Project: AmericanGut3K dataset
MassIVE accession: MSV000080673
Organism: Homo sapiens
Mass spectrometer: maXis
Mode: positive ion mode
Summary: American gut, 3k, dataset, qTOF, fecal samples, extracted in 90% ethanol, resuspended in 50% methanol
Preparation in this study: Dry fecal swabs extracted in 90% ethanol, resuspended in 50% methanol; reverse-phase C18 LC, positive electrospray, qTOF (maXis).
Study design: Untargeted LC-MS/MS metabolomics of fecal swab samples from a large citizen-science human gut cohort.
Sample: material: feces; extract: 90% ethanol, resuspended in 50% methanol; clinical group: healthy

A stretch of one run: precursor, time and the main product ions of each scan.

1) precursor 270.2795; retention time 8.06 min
[84.0799 : 8% / 151.1493 : 7% / 176.9594 : 15% / 196.2009 : 7% / 270.2803 : 100%]

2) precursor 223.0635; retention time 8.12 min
[81.0673 : 21% / 115.9503 : 14% / 125.0857 : 17% / 177.9624 : 20% / 179.0021 : 15% / 190.9988 : 14% / 200.9683 : 30% / 207.0284 : 38% / 209.0125 : 100% / 223.0600 : 96%]

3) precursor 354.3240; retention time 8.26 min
[95.0150 : 8% / 95.0821 : 10% / 117.0751 : 12% / 147.0791 : 10% / 313.2921 : 25% / 331.2697 : 11% / 331.3046 : 100% / 332.3056 : 16% / 349.3138 : 11% / 354.3191 : 40%]

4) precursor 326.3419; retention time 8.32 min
[147.1153 : 8% / 217.1941 : 9% / 222.0271 : 7% / 226.1432 : 8% / 241.8522 : 9% / 256.2646 : 9% / 284.2893 : 10% / 310.3056 : 10% / 324.2886 : 10% / 326.3426 : 100%]

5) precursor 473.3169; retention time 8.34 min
[147.1176 : 13% / 249.0691 : 78% / 305.1293 : 74% / 306.1353 : 19% / 361.1928 : 100% / 362.1942 : 37% / 417.2550 : 69% / 418.2561 : 18% / 471.3307 : 29% / 473.3131 : 84%]

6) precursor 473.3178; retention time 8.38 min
[249.0667 : 78% / 250.0719 : 8% / 305.1295 : 28% / 306.1378 : 16% / 361.1914 : 95% / 362.1933 : 12% / 417.2544 : 67% / 418.2578 : 32% / 471.3293 : 15% / 473.3192 : 100%]

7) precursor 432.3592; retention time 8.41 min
[85.0982 : 6% / 98.9829 : 100% / 106.0747 : 6% / 116.9959 : 13% / 151.0710 : 11% / 164.0793 : 9% / 189.0836 : 6% / 191.1056 : 30% / 415.2551 : 6% / 432.3599 : 35%]

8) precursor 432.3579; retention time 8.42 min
[98.9824 : 100% / 116.9918 : 10% / 151.0773 : 7% / 152.0806 : 14% / 164.0824 : 20% / 189.0870 : 7% / 191.1064 : 75% / 192.1085 : 8% / 213.0051 : 5% / 432.3585 : 56%]

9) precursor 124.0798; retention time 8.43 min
[122.0935 : 100%]

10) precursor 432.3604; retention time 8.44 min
[98.9831 : 100% / 116.9938 : 13% / 152.0838 : 8% / 164.0828 : 13% / 191.1051 : 49% / 192.1092 : 8% / 203.1075 : 9% / 325.3123 : 9% / 415.3510 : 8% / 432.3565 : 57%]

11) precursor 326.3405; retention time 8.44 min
[159.0944 : 4% / 186.2209 : 6% / 203.0843 : 6% / 209.1582 : 6% / 217.1572 : 8% / 229.1966 : 8% / 266.2811 : 6% / 284.2942 : 12% / 326.3426 : 100%]

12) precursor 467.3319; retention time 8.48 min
[84.0784 : 8% / 133.0855 : 10% / 136.1211 : 5% / 141.1607 : 6% / 155.0913 : 7% / 234.2270 : 5% / 283.1714 : 7% / 421.3538 : 6% / 464.3771 : 9% / 467.3319 : 100%]

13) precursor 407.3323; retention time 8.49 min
[80.9730 : 8% / 95.0825 : 11% / 98.9828 : 100% / 116.9931 : 7% / 151.0675 : 8% / 209.1335 : 8% / 256.2348 : 8% / 257.1262 : 7% / 345.3445 : 8% / 405.1762 : 15%]

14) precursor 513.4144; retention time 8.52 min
[79.0624 : 5% / 108.0839 : 5% / 115.0813 : 6% / 117.0873 : 7% / 133.0830 : 3% / 175.1306 : 5% / 233.1734 : 3% / 510.4323 : 3% / 511.3766 : 4% / 513.4107 : 100%]

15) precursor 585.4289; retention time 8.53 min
[87.0423 : 13% / 89.0590 : 9% / 117.0902 : 6% / 131.0670 : 7% / 230.1397 : 6% / 311.2946 : 10% / 342.2076 : 6% / 582.3831 : 7% / 582.8663 : 6% / 585.4371 : 100%]

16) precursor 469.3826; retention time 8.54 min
[101.0612 : 4% / 155.1434 : 4% / 202.1318 : 4% / 243.1589 : 5% / 261.2232 : 5% / 422.3673 : 4% / 466.5338 : 12% / 467.2883 : 5% / 467.3432 : 6% / 469.3850 : 100%]

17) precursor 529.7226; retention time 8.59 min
[87.0442 : 22% / 108.0866 : 40% / 117.0900 : 100% / 146.1104 : 16% / 175.1339 : 21% / 231.2115 : 14% / 234.1795 : 21% / 291.2196 : 16% / 407.3123 : 14% / 527.3933 : 28%]

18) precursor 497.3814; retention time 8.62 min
[95.0837 : 7% / 98.9826 : 25% / 221.1337 : 9% / 276.1656 : 7% / 311.1324 : 7% / 492.8193 : 7% / 494.3579 : 7% / 494.5680 : 27% / 495.5745 : 36% / 497.3836 : 100%]

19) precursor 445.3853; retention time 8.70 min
[98.9830 : 11% / 148.1217 : 7% / 197.1654 : 9% / 205.1255 : 11% / 267.1779 : 11% / 339.2658 : 7% / 339.3238 : 100% / 340.3282 : 26% / 393.3495 : 9% / 443.3337 : 31%]

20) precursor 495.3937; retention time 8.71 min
[87.0415 : 9% / 98.9827 : 100% / 116.9948 : 8% / 267.1710 : 35% / 268.1784 : 8% / 285.1832 : 4% / 435.3602 : 19% / 436.3625 : 11% / 457.3426 : 14% / 493.2666 : 5%]

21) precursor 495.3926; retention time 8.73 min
[87.0446 : 3% / 98.9833 : 100% / 116.9929 : 5% / 267.1689 : 17% / 268.1730 : 2% / 435.3581 : 11% / 436.3601 : 4% / 457.3408 : 8% / 493.2185 : 2% / 493.5492 : 4%]

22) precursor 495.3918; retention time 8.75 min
[98.9830 : 100% / 116.9937 : 6% / 267.1692 : 17% / 268.1786 : 4% / 435.3558 : 15% / 436.3589 : 4% / 457.3407 : 10%]

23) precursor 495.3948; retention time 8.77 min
[98.9831 : 100% / 116.9942 : 10% / 267.1716 : 15% / 435.3588 : 20% / 436.3628 : 5% / 457.3403 : 12%]

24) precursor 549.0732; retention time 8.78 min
[98.9851 : 13% / 101.0936 : 10% / 115.0727 : 13% / 117.0893 : 100% / 146.1108 : 38% / 175.1319 : 89% / 204.1542 : 14% / 233.1745 : 47% / 291.2159 : 13% / 349.2628 : 11%]

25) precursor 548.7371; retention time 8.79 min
[101.0944 : 11% / 108.0849 : 17% / 115.0734 : 13% / 117.0896 : 100% / 137.1073 : 12% / 146.1113 : 34% / 175.1333 : 100% / 176.1341 : 18% / 233.1739 : 48% / 545.8969 : 10%]

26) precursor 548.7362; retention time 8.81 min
[99.0807 : 11% / 108.0821 : 8% / 115.0737 : 17% / 117.0899 : 100% / 118.0959 : 10% / 137.1080 : 7% / 146.1101 : 12% / 175.1318 : 62% / 176.1335 : 14% / 233.1728 : 32%]

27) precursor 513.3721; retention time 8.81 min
[79.0215 : 12% / 98.9834 : 100% / 116.9943 : 10% / 176.9604 : 60% / 267.1719 : 24% / 283.2648 : 16% / 285.1911 : 11% / 435.3084 : 11% / 510.5294 : 10% / 511.3958 : 21%]

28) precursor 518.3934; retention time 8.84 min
[84.0425 : 100% / 98.9839 : 44% / 176.9613 : 18% / 251.0459 : 16% / 267.1768 : 23% / 283.0284 : 12% / 307.1075 : 15% / 435.3644 : 25% / 515.3558 : 58% / 516.3562 : 15%]

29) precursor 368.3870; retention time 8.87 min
[97.1027 : 5% / 117.0720 : 5% / 175.1296 : 4% / 200.1990 : 7% / 210.0903 : 4% / 291.2593 : 6% / 333.1915 : 5% / 349.3179 : 9% / 351.0879 : 5% / 368.3904 : 100%]

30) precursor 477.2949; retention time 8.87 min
[98.9830 : 100% / 116.9945 : 10% / 267.1712 : 15% / 268.1732 : 4% / 435.3591 : 17% / 436.3613 : 6%]
